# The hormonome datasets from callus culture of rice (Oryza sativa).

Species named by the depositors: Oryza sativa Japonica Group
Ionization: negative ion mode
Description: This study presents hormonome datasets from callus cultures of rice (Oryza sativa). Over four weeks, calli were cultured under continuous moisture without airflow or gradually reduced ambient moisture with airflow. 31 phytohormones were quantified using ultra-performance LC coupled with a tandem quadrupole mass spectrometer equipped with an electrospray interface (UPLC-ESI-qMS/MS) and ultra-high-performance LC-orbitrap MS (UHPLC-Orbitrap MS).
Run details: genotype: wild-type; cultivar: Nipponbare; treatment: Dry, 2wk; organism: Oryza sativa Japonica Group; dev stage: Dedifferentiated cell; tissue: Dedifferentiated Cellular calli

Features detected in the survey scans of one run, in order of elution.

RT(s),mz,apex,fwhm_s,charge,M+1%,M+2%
524,347.135,3.8e5,6,-,-,-
526,349.115,4.4e5,8,-,-,-
528,349.187,1.4e7,5,-,-,-
529,347.089,9.0e5,6,-,-,-
530,349.096,4.9e4,8,-,-,-
531,347.036,1.7e3,3,-,-,-
535,347.149,5.2e3,10,-,-,-
539,349.070,4.1e3,6,-,-,-
539,347.099,1.1e4,11,-,-,-
540,347.172,1.1e6,11,-,-,-
541,349.187,2.2e6,6,-,-,-
542,349.141,3.0e5,6,-,-,-
542,349.163,1.2e6,5,-,-,-
543,349.151,6.2e5,6,-,-,-
551,349.178,1.1e4,5,-,-,-
551,347.117,7.9e3,13,-,-,-
551,349.096,6.9e4,8,-,-,-
552,347.190,3.1e4,5,-,-,-
553,346.995,7.7e4,48,-,-,-
559,347.145,7.9e3,4,-,-,-
562,349.133,2.2e4,14,-,-,-
562,349.160,4.5e3,6,-,-,-
563,347.126,3.2e5,7,-,-,-
563,349.105,3.0e4,8,-,-,-
565,347.135,2.6e5,6,-,-,-
566,349.187,2.4e5,7,-,-,-
567,349.141,7.1e4,6,-,-,-
567,349.115,3.8e4,6,-,-,-
568,349.088,1.2e4,4,-,-,-
571,174.049,1.5e3,5,-,-,-
574,174.078,1.3e3,2,-,-,-
574,179.083,5.9e3,9,-,-,-
577,179.088,1.3e4,7,-,-,-
579,174.122,9.2e2,4,-,-,-
580,174.102,1.5e3,3,-,-,-
581,178.999,4.3e3,36,-,-,-
582,179.119,4.3e4,6,-,-,-
584,174.056,5.5e3,12,-,-,-
586,174.092,1.0e3,3,-,-,-
588,174.093,8.8e2,2,-,-,-
